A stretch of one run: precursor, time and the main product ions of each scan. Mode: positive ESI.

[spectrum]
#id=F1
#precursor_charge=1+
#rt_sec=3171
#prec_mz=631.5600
	Peak: 613.8609 / 1000
	Peak: 345.4125 / 689
	Peak: 557.8003 / 355
	Peak: 575.8376 / 322
	Peak: 289.3400 / 227
	Peak: 595.8639 / 188
	Peak: 201.0992 / 159
	Peak: 145.1835 / 152
	Peak: 202.2235 / 137
	Peak: 309.6747 / 137
	Peak: 216.2080 / 133
	Peak: 173.1733 / 125
	Peak: 571.7084 / 117
	Peak: 573.8003 / 107
	Peak: 215.1594 / 104
	Peak: 131.1203 / 101
	Peak: 539.7268 / 101
	Peak: 614.9651 / 100
	Peak: 261.2567 / 96

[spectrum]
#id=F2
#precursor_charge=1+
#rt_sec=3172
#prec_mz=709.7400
	Peak: 184.0731 / 1000
	Peak: 185.0766 / 345
	Peak: 186.0775 / 274
	Peak: 187.0809 / 44

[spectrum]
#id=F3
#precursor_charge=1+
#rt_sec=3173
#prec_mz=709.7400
	Peak: 184.0796 / 1000
	Peak: 185.1066 / 473
	Peak: 186.1157 / 446
	Peak: 691.7026 / 382
	Peak: 692.7642 / 204
	Peak: 653.6488 / 183
	Peak: 649.7725 / 122
	Peak: 664.7510 / 104
	Peak: 652.9193 / 68
	Peak: 635.8663 / 63
	Peak: 597.6412 / 59
	Peak: 651.6971 / 55
	Peak: 646.8026 / 53
	Peak: 537.7498 / 49
	Peak: 673.7253 / 41
	Peak: 536.7748 / 40
	Peak: 677.8820 / 38
	Peak: 187.0725 / 38
	Peak: 648.9891 / 36
	Peak: 633.7772 / 34
	Peak: 611.7748 / 32

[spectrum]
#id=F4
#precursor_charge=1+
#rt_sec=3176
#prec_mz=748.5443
	Peak: 184.1484 / 1000
	Peak: 730.7793 / 627
	Peak: 563.7327 / 505
	Peak: 689.7837 / 446
	Peak: 607.7640 / 284
	Peak: 688.8816 / 278
	Peak: 661.7548 / 225
	Peak: 339.4215 / 157
	Peak: 565.7976 / 149
	Peak: 731.7549 / 96
	Peak: 409.4737 / 78
	Peak: 564.7650 / 61
	Peak: 184.9978 / 58
	Peak: 410.4714 / 57
	Peak: 690.9470 / 46
	Peak: 687.9803 / 37
	Peak: 520.6511 / 32
	Peak: 548.8165 / 30

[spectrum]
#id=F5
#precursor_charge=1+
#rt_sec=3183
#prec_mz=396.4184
	Peak: 379.4477 / 1000
	Peak: 340.3158 / 334
	Peak: 319.3875 / 319
	Peak: 346.4175 / 305
	Peak: 353.4090 / 284
	Peak: 225.2243 / 272
	Peak: 300.2768 / 214
	Peak: 322.2166 / 211
	Peak: 171.2141 / 179
	Peak: 341.3774 / 164
	Peak: 314.2998 / 155
	Peak: 363.4273 / 154
	Peak: 194.1727 / 149
	Peak: 252.2779 / 145

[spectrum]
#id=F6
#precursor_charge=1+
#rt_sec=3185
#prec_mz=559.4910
	Peak: 447.5032 / 1000
	Peak: 405.4789 / 126
	Peak: 544.6471 / 92
	Peak: 448.4324 / 42

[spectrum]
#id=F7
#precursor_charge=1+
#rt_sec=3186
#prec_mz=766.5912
	Peak: 184.0997 / 1000
	Peak: 748.8431 / 296
	Peak: 284.3441 / 235
	Peak: 625.7310 / 205
	Peak: 256.3018 / 148
	Peak: 707.6951 / 114
	Peak: 749.7799 / 44
	Peak: 583.6814 / 43

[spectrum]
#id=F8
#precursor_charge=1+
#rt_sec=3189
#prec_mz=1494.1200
	Peak: 760.7986 / 1000
	Peak: 759.8041 / 870
	Peak: 734.7787 / 852
	Peak: 733.7947 / 813
	Peak: 761.7968 / 522
	Peak: 735.7534 / 395
	Peak: 732.7909 / 356
	Peak: 758.7510 / 356
	Peak: 774.8141 / 132
	Peak: 1434.5610 / 127
	Peak: 773.7866 / 125
	Peak: 748.7657 / 124
	Peak: 747.7937 / 102
	Peak: 775.8543 / 84
	Peak: 762.7747 / 74
	Peak: 943.8953 / 68
	Peak: 736.7385 / 68
	Peak: 917.8972 / 61
	Peak: 749.7476 / 51
	Peak: 944.9248 / 46
	Peak: 916.9200 / 46
	Peak: 746.7800 / 44
	Peak: 1435.5060 / 39
	Peak: 918.8729 / 38
	Peak: 942.9099 / 38
	Peak: 772.8735 / 34

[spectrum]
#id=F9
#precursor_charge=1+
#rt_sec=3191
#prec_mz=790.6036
	Peak: 732.7722 / 1000
	Peak: 605.7567 / 783
	Peak: 604.9186 / 103
	Peak: 603.8055 / 99
	Peak: 184.1368 / 39

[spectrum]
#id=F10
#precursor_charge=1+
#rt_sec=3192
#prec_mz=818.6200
	Peak: 733.8536 / 1000
	Peak: 633.8784 / 449
	Peak: 800.9927 / 405
	Peak: 760.8508 / 389
	Peak: 759.7667 / 319
	Peak: 184.1811 / 312
	Peak: 732.8428 / 280
	Peak: 246.2389 / 206
	Peak: 677.7473 / 176
	Peak: 518.4902 / 161
	Peak: 801.7838 / 153
	Peak: 631.8133 / 129
	Peak: 185.2208 / 90
	Peak: 746.8298 / 87
	Peak: 630.9534 / 81
	Peak: 786.8065 / 79
	Peak: 720.9065 / 76
	Peak: 619.6220 / 71
	Peak: 635.7830 / 71
	Peak: 788.8837 / 71
	Peak: 632.9066 / 69
	Peak: 758.8635 / 68
	Peak: 706.9514 / 68
	Peak: 762.9434 / 67
	Peak: 566.7775 / 62
	Peak: 757.9386 / 55
	Peak: 186.1513 / 55
	Peak: 671.5402 / 51
	Peak: 663.0298 / 51
	Peak: 599.8358 / 49
	Peak: 371.3788 / 47
	Peak: 761.7847 / 46
	Peak: 810.0366 / 46
	Peak: 522.6337 / 41
	Peak: 559.8565 / 40
	Peak: 687.4301 / 39

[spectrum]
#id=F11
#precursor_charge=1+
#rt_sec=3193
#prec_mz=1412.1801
	Peak: 706.7955 / 1000
	Peak: 705.8165 / 805
	Peak: 889.8942 / 604
	Peak: 888.9131 / 306
	Peak: 707.7795 / 234
	Peak: 890.8805 / 193
	Peak: 720.7912 / 39

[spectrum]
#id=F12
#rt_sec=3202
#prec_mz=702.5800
	Peak: 684.7588 / 1000
	Peak: 561.6481 / 261
	Peak: 522.7197 / 122
	Peak: 540.6458 / 75
	Peak: 184.1035 / 69
	Peak: 364.3989 / 58
	Peak: 521.7544 / 31
	Peak: 685.7090 / 31

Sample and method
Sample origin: Homo sapiens
Mass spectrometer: LTQ Orbitrap Velos
Study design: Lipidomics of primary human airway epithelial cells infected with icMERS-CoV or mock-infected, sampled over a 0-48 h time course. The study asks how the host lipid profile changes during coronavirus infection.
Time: 24 h
Method: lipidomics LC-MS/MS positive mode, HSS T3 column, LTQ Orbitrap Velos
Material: primary human airway epithelial cells
Treatment: mock infection
Project: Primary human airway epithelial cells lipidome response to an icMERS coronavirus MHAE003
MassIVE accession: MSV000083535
